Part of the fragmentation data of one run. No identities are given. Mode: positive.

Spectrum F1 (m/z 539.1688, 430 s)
big peaks (over 50%): 267.061, 539.172
mid-size peaks (15 to 50%): 281.080, 295.094, 321.109
small peaks (up to 15%): 123.044, 142.065, 189.059, 194.117, 230.092, 241.055, 265.089, 268.065, 269.071, 272.062, 282.088, 294.162, 296.096, 299.093, 322.116, 339.120, 378.102, 387.126, 439.130, 509.106, 511.176, 521.153, 536.157

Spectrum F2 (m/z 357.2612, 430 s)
big peaks (over 50%): 357.261
mid-size peaks (15 to 50%): 355.140
small peaks (up to 15%): 82.027, 121.067, 123.037, 141.019, 143.047, 146.058, 169.084, 175.045, 221.186, 225.080, 242.049, 249.170, 257.130, 266.042, 266.106, 273.059, 285.070, 289.089, 292.059, 295.237, 296.062, 297.109, 323.689, 325.091, 340.111, 355.219

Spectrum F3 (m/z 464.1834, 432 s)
big peaks (over 50%): 265.084, 464.182
mid-size peaks (15 to 50%): 266.090
small peaks (up to 15%): 89.051, 105.075, 107.083, 133.085, 135.116, 149.134, 151.076, 177.041, 177.111, 187.044, 199.143, 221.128, 222.090, 229.085, 241.084, 259.098, 273.238, 286.981, 288.089, 443.292, 457.186, 461.285, 461.332, 461.796, 462.288

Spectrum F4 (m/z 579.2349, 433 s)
big peaks (over 50%): 577.391
mid-size peaks (15 to 50%): 321.145
small peaks (up to 15%): 281.079, 283.227, 322.149, 349.141, 350.148

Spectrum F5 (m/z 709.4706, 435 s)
big peaks (over 50%): 709.469
mid-size peaks (15 to 50%): 300.086
small peaks (up to 15%): 229.086, 242.052, 251.065, 257.076, 284.061, 285.063, 286.065, 288.087, 293.180, 299.125, 301.093, 301.174, 348.082, 349.138, 355.131, 370.167, 415.735, 420.178, 421.178, 462.173, 526.321, 706.381, 706.429, 706.509, 707.312, 707.452

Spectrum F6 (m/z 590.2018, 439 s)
big peaks (over 50%): 590.202
mid-size peaks (15 to 50%): 324.122
small peaks (up to 15%): 167.071, 239.092, 242.046, 243.171, 266.079, 267.052, 268.058, 280.060, 280.095, 282.074, 284.054, 292.092, 293.069, 294.075, 295.077, 306.112, 308.091, 310.106, 323.114, 325.126, 326.128, 331.225, 338.101, 514.115, 544.162, 560.153

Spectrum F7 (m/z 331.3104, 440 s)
big peaks (over 50%): 81.051, 111.070, 243.235
mid-size peaks (15 to 50%): 331.308
small peaks (up to 15%): 81.090, 95.108, 99.067, 105.098, 107.114, 119.117, 129.084, 135.154, 161.169, 163.070, 163.193, 164.193, 169.128, 181.084, 203.234, 219.110, 221.247, 227.127, 244.240, 245.240, 261.251, 314.261, 329.251, 329.333

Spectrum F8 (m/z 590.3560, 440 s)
big peaks (over 50%): 324.207, 590.357
mid-size peaks (15 to 50%): 325.211, 331.312
small peaks (up to 15%): 81.052, 167.117, 194.108, 243.237, 244.238, 265.141, 267.125, 268.129, 269.135, 280.133, 281.138, 292.164, 294.150, 306.195, 308.174, 310.152, 310.185, 322.194, 323.198, 332.315, 338.193, 514.246, 536.287, 544.302

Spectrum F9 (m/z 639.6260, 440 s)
big peaks (over 50%): 331.310
mid-size peaks (15 to 50%): 81.051, 243.235, 332.315
small peaks (up to 15%): 111.070, 135.156, 161.174, 163.191, 169.127, 244.239, 333.316, 636.604, 637.429

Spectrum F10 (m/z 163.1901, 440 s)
big peaks (over 50%): 107.112, 163.190
mid-size peaks (15 to 50%): 81.090
small peaks (up to 15%): 79.072, 93.093, 95.113, 99.068, 107.040, 108.116, 117.085, 121.131, 135.149

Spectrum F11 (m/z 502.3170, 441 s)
big peaks (over 50%): 258.143, 286.146, 502.315
mid-size peaks (15 to 50%): 499.339
small peaks (up to 15%): 118.949, 165.006, 197.137, 201.037, 202.140, 215.113, 225.142, 229.143, 233.141, 243.113, 259.153, 270.145, 287.146, 288.152, 317.258, 325.238, 335.279, 336.280, 425.291, 445.354, 471.309, 484.296, 499.519, 500.352

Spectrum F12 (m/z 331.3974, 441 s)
big peaks (over 50%): 81.073, 111.098, 243.300
mid-size peaks (15 to 50%): 147.193, 331.397
small peaks (up to 15%): 77.044, 79.095, 81.112, 82.078, 94.122, 107.142, 112.102, 119.146, 121.165, 129.118, 133.171, 145.091, 169.172, 235.171, 244.301, 261.313, 321.736, 329.338

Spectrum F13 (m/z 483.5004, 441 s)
big peaks (over 50%): 483.501
mid-size peaks (15 to 50%): 149.075
small peaks (up to 15%): 79.097, 81.110, 93.118, 95.134, 105.125, 107.141, 119.148, 125.160, 127.071, 131.154, 133.169, 151.084, 167.092, 173.222, 187.136, 189.150, 223.153, 229.209, 252.202, 259.231, 347.371, 357.426, 358.430, 365.388, 375.458, 481.500

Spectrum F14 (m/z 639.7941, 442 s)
big peaks (over 50%): 331.397
mid-size peaks (15 to 50%): 81.073, 243.299, 332.402
small peaks (up to 15%): 111.099, 147.192, 169.172, 244.302, 333.401

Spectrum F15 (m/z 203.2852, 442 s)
big peaks (over 50%): 119.148, 133.169, 147.192
mid-size peaks (15 to 50%): 81.112, 105.125, 107.141, 121.165, 161.180
small peaks (up to 15%): 91.101, 109.084, 120.151, 131.153, 134.175, 139.126, 144.165, 145.177, 146.147, 146.182, 159.166, 159.200, 160.204, 162.182, 166.159, 169.139, 174.226, 177.144, 178.159, 199.177

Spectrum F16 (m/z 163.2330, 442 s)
big peaks (over 50%): 107.141
mid-size peaks (15 to 50%): 81.112
small peaks (up to 15%): 79.095, 93.116, 105.124, 106.131, 108.143, 109.067, 117.118, 121.164, 129.135, 134.087, 147.150, 161.121

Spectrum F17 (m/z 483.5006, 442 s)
big peaks (over 50%): 483.501
mid-size peaks (15 to 50%): 149.075
small peaks (up to 15%): 79.095, 81.112, 93.117, 107.142, 119.147, 121.165, 131.153, 133.172, 145.174, 150.080, 167.095, 189.152, 190.158, 221.104, 223.151, 230.211, 244.184, 259.232, 272.199, 300.243, 335.365, 357.426, 375.445, 480.546, 481.500, 481.547

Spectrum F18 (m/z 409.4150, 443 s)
big peaks (over 50%): 165.104, 353.323
mid-size peaks (15 to 50%): 409.415
small peaks (up to 15%): 123.070, 166.108, 167.120, 183.123, 189.227, 191.134, 193.151, 213.202, 219.179, 221.196, 354.326

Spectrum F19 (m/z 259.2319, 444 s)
big peaks (over 50%): 259.232
mid-size peaks (15 to 50%): 229.169
small peaks (up to 15%): 161.141, 171.168, 173.150, 174.123, 177.147, 184.148, 189.152, 199.179, 201.160, 202.130, 202.167, 203.141, 203.177, 205.156, 213.165, 217.163, 217.200, 226.186, 227.188, 228.193, 229.201, 230.173, 231.181, 231.229, 243.191, 244.199

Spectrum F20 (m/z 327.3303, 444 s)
big peaks (over 50%): 327.330
mid-size peaks (15 to 50%): 239.196, 271.239, 285.261
small peaks (up to 15%): 168.146, 183.174, 184.176, 203.141, 211.186, 212.193, 213.167, 217.162, 225.208, 227.185, 240.198, 241.176, 241.213, 242.176, 243.188, 243.229, 253.215, 255.197, 256.205, 259.232, 272.248, 286.266, 297.268, 298.271

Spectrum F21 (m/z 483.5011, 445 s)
big peaks (over 50%): 483.502
mid-size peaks (15 to 50%): 149.075
small peaks (up to 15%): 79.095, 81.112, 89.104, 93.118, 107.139, 119.147, 131.115, 131.155, 133.168, 145.176, 147.191, 150.080, 189.153, 190.154, 203.177, 251.199, 252.208, 252.303, 259.232, 283.292, 309.323, 317.344, 329.282, 357.426, 375.447, 481.484

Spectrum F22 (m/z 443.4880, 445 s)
big peaks (over 50%): 155.091, 183.138
mid-size peaks (15 to 50%): 115.135, 441.052, 441.353
small peaks (up to 15%): 99.036, 105.125, 107.142, 120.154, 133.159, 138.161, 152.091, 159.202, 178.208, 184.144, 197.191, 219.179, 221.167, 233.202, 274.238, 277.286, 315.352, 316.351, 349.262, 378.926, 403.406, 425.442, 441.442

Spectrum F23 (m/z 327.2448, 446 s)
big peaks (over 50%): 327.245
mid-size peaks (15 to 50%): 239.132, 271.168, 297.190
small peaks (up to 15%): 155.127, 183.129, 185.107, 203.086, 211.131, 213.111, 217.106, 225.152, 227.126, 229.104, 240.139, 241.114, 241.147, 243.128, 243.164, 245.143, 253.151, 255.132, 256.136, 259.169, 272.171, 285.186, 286.189, 298.192

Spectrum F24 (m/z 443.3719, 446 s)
big peaks (over 50%): 183.091
mid-size peaks (15 to 50%): 115.104, 155.052, 261.288, 427.421
small peaks (up to 15%): 99.010, 119.114, 121.060, 133.138, 147.119, 149.171, 163.186, 166.093, 199.147, 203.937, 221.197, 233.143, 235.155, 251.200, 280.185, 315.265, 390.246, 425.321, 440.943, 441.318, 441.365, 441.412, 443.374

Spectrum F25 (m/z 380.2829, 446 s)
big peaks (over 50%): 256.200, 380.282
small peaks (up to 15%): 81.091, 145.102, 177.131, 188.096, 189.107, 197.126, 209.139, 213.111, 213.129, 215.123, 223.230, 224.164, 225.168, 226.144, 226.188, 227.151, 241.173, 257.143, 257.204, 259.170, 271.180, 278.188, 285.119, 297.199, 313.225, 326.844

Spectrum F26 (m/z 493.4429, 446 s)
big peaks (over 50%): 493.443
small peaks (up to 15%): 89.083, 125.089, 167.152, 171.109, 191.157, 236.213, 240.192, 243.179, 244.228, 248.206, 250.218, 259.159, 263.206, 265.154, 266.161, 274.142, 305.874, 317.254, 357.187, 386.216, 413.445, 424.045, 445.389, 476.339, 486.937, 490.509, 491.362

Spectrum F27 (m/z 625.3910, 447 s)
big peaks (over 50%): 625.391
small peaks (up to 15%): 201.040, 206.044, 211.071, 213.055, 215.084, 244.062, 245.060, 272.055, 273.064, 274.070, 284.165, 286.070, 301.140, 315.183, 340.126, 397.102, 499.226, 547.234, 553.296, 588.346, 607.248, 622.024, 622.223, 622.418, 623.016, 623.213, 623.266

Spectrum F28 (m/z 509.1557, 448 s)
big peaks (over 50%): 251.068, 281.076, 507.287
mid-size peaks (15 to 50%): 282.080, 299.090
small peaks (up to 15%): 139.014, 173.078, 187.061, 221.107, 227.072, 250.114, 259.095, 260.096, 269.073, 269.102, 277.891, 280.127, 290.227, 300.094, 322.081, 377.189, 377.321, 435.227, 470.231, 492.224, 506.200, 507.216, 507.365

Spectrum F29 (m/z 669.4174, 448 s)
big peaks (over 50%): 669.418
mid-size peaks (15 to 50%): 340.119, 345.236, 345.304, 349.140, 441.113
small peaks (up to 15%): 95.085, 107.083, 137.008, 137.058, 183.099, 185.055, 213.049, 229.079, 243.169, 244.175, 254.113, 341.125, 346.245, 369.197, 411.104, 418.156, 611.267, 627.208, 651.162, 667.063, 667.317, 667.411

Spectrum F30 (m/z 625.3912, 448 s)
big peaks (over 50%): 625.393
mid-size peaks (15 to 50%): 244.058, 272.055, 622.030
small peaks (up to 15%): 209.076, 229.089, 259.095, 271.152, 273.067, 285.058, 310.111, 317.179, 329.251, 338.095, 339.104, 352.125, 376.084, 458.171, 483.661, 501.159, 513.263, 604.237, 608.246, 621.365, 622.275, 622.406, 623.039, 623.362

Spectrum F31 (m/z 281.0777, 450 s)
big peaks (over 50%): 281.079
small peaks (up to 15%): 83.086, 95.050, 100.085, 116.005, 117.073, 135.076, 138.956, 139.069, 140.157, 149.132, 162.060, 163.038, 183.136, 184.073, 187.038, 189.035, 191.100, 229.087, 230.108, 240.101, 241.278, 242.964, 249.036, 259.072, 262.069, 270.059, 279.123

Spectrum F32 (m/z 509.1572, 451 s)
big peaks (over 50%): 251.067, 281.077
mid-size peaks (15 to 50%): 252.073, 282.083, 506.235
small peaks (up to 15%): 123.111, 176.990, 177.051, 195.064, 202.029, 229.081, 239.098, 243.058, 253.076, 285.100, 299.087, 313.288, 324.256, 368.128, 371.129, 372.112, 397.273, 423.232, 467.291, 469.334, 507.251, 507.320, 507.365

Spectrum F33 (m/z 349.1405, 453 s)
big peaks (over 50%): 349.144
small peaks (up to 15%): 85.062, 105.067, 111.089, 145.004, 149.096, 154.099, 159.071, 171.110, 173.996, 174.047, 187.146, 199.079, 230.085, 231.101, 235.093, 245.087, 255.043, 259.010, 291.228, 295.104, 296.085, 301.150, 318.030, 332.065, 342.028, 347.130, 347.255

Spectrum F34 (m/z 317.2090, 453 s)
big peaks (over 50%): 317.210
mid-size peaks (15 to 50%): 259.095
small peaks (up to 15%): 132.989, 135.081, 175.040, 176.037, 185.059, 186.057, 188.115, 197.086, 215.112, 218.995, 241.153, 247.033, 249.113, 269.119, 269.143, 271.019, 275.075, 282.032, 286.092, 296.194, 296.692, 297.206, 301.043, 305.093, 309.087, 315.197

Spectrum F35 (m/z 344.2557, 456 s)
big peaks (over 50%): 344.257
mid-size peaks (15 to 50%): 81.030, 125.058, 183.097, 243.177
small peaks (up to 15%): 95.087, 101.074, 137.097, 147.117, 160.115, 163.147, 179.102, 183.057, 197.078, 200.066, 216.983, 227.072, 228.127, 255.000, 286.078, 287.148, 294.131, 303.112, 306.213, 312.069, 325.251, 330.082, 339.026

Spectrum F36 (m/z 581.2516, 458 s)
big peaks (over 50%): 581.253
mid-size peaks (15 to 50%): 340.119, 479.184, 480.189
small peaks (up to 15%): 117.068, 131.049, 171.079, 189.056, 210.098, 265.083, 266.088, 273.056, 284.054, 306.074, 310.071, 321.144, 324.086, 325.099, 327.157, 339.096, 339.159, 341.117, 345.106, 349.142, 350.149, 481.194, 515.322, 579.363

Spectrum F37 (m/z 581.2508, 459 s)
big peaks (over 50%): 340.118, 581.252
mid-size peaks (15 to 50%): 284.055, 310.070, 339.111, 341.119, 479.183
small peaks (up to 15%): 145.062, 214.096, 229.080, 242.044, 255.095, 265.084, 282.077, 285.059, 296.049, 298.073, 308.090, 322.106, 324.088, 325.093, 327.160, 338.097, 339.162, 480.186, 481.194, 579.401

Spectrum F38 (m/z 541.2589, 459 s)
big peaks (over 50%): 189.055, 255.099, 281.077, 368.151, 439.190, 488.135
mid-size peaks (15 to 50%): 131.048, 145.065, 203.069, 229.087, 237.125, 243.105, 282.077, 283.133, 307.133, 308.141, 314.102, 345.112, 440.074, 440.196, 456.110, 489.136
small peaks (up to 15%): 256.104, 270.078, 299.078, 343.090, 369.156, 423.072

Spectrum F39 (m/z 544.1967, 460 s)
big peaks (over 50%): 368.148, 488.134, 544.200
mid-size peaks (15 to 50%): 189.054, 243.102, 255.101, 313.146, 314.104, 324.121, 369.156, 412.079, 440.076, 456.112, 485.194, 489.132
small peaks (up to 15%): 145.099, 183.083, 270.075, 299.078, 307.133, 315.110, 342.136, 352.116, 353.125, 439.194, 440.193, 441.089, 458.113

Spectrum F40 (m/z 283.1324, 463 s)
big peaks (over 50%): 271.080
mid-size peaks (15 to 50%): 262.074, 280.087
small peaks (up to 15%): 131.049, 150.032, 155.083, 159.037, 183.081, 189.054, 203.066, 210.068, 225.092, 243.105, 272.084, 273.083, 281.049, 283.132

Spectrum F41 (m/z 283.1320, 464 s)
big peaks (over 50%): 189.054, 262.074, 271.080
mid-size peaks (15 to 50%): 280.085
small peaks (up to 15%): 95.083, 131.044, 141.026, 147.043, 150.032, 153.069, 159.039, 166.078, 168.042, 175.034, 181.063, 182.069, 210.064, 211.073, 225.091, 243.110, 251.063, 256.055, 263.060, 264.071, 265.058, 272.081, 281.049, 283.132

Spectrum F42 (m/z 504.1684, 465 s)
big peaks (over 50%): 265.083
mid-size peaks (15 to 50%): 189.054, 485.196, 504.169
small peaks (up to 15%): 131.048, 159.042, 190.056, 203.070, 229.083, 255.101, 262.074, 263.076, 266.087, 271.080, 280.087, 283.132, 363.084, 377.102, 383.123, 486.200, 487.206

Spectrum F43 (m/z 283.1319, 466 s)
big peaks (over 50%): 271.079, 280.085
mid-size peaks (15 to 50%): 141.026, 189.055, 210.065, 262.075
small peaks (up to 15%): 131.051, 150.032, 155.082, 159.040, 168.042, 175.043, 177.055, 182.070, 187.041, 189.026, 225.084, 229.054, 233.008, 237.052, 239.004, 256.039, 256.065, 267.061, 269.047, 280.793, 281.048, 281.085

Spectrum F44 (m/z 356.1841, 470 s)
big peaks (over 50%): 354.131, 356.185
mid-size peaks (15 to 50%): 177.015, 233.075, 256.083, 324.086, 339.274, 354.083
small peaks (up to 15%): 79.021, 93.069, 107.049, 109.104, 128.105, 129.033, 139.009, 150.132, 159.115, 190.092, 195.031, 197.133, 231.055, 253.071, 283.185, 296.091, 300.096, 303.155, 308.689, 337.207

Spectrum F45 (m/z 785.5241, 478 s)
big peaks (over 50%): 337.273
mid-size peaks (15 to 50%): 338.276
small peaks (up to 15%): 81.067, 95.084, 97.100, 109.101, 119.083, 148.995, 183.042, 201.051, 203.182, 239.069, 263.242, 271.091, 285.111, 327.161, 328.165, 339.276, 427.182, 441.207, 443.213, 445.273, 459.214, 460.220, 461.220, 463.275, 464.282, 485.262

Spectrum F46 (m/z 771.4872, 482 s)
big peaks (over 50%): 771.486
small peaks (up to 15%): 133.087, 177.116, 189.055, 199.091, 214.114, 229.084, 243.121, 259.099, 287.147, 292.241, 331.174, 337.273, 375.252, 377.257, 388.009, 391.201, 419.220, 479.238, 482.248, 501.226, 507.277, 523.265, 526.169, 685.367, 768.528, 769.274, 769.475

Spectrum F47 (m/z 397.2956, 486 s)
big peaks (over 50%): 271.153
mid-size peaks (15 to 50%): 89.058, 95.861, 121.065, 133.083, 209.119, 272.157, 283.079, 351.046, 395.256, 395.327
small peaks (up to 15%): 122.070, 150.059, 156.089, 165.102, 209.159, 210.119, 221.035, 241.073, 245.123, 281.105, 282.082, 319.015, 339.139, 377.690, 379.192, 383.276, 395.159

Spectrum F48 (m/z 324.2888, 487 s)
big peaks (over 50%): 239.070, 271.098, 324.292
mid-size peaks (15 to 50%): 213.055, 241.044, 243.066, 255.063, 259.096, 281.074, 285.109, 290.083, 297.110
small peaks (up to 15%): 81.068, 83.087, 95.084, 97.062, 135.116, 183.076, 211.072, 214.057, 225.093, 226.061, 243.100, 245.229, 253.086, 273.123, 282.082, 306.296

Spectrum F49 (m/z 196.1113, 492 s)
big peaks (over 50%): 130.999, 149.012, 152.030, 170.043
mid-size peaks (15 to 50%): 79.051, 81.063, 98.974, 132.997, 137.964, 138.033, 143.024, 159.114, 161.033, 167.023, 182.053, 193.057, 196.110
small peaks (up to 15%): 83.048, 133.041, 133.060, 134.021, 137.057, 151.970, 159.090, 161.132, 162.034, 164.043, 179.042

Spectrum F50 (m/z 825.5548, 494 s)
big peaks (over 50%): 825.554
small peaks (up to 15%): 133.085, 182.971, 319.194, 337.206, 473.208, 495.342, 496.349, 501.233, 502.236, 503.230, 507.250, 804.567, 821.605, 822.605, 823.605

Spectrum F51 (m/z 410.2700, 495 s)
big peaks (over 50%): 180.065, 410.270
mid-size peaks (15 to 50%): 121.028
small peaks (up to 15%): 86.023, 107.048, 122.030, 133.086, 162.059, 164.070, 165.074, 181.070, 182.072, 220.165, 248.129, 249.130, 342.204

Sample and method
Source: Citrus sinensis
MS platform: maXis 4G
Preparation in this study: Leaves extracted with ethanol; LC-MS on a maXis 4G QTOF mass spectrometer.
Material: leaf
Extract: ethanol
Method: maXis 4G LC-MS
Data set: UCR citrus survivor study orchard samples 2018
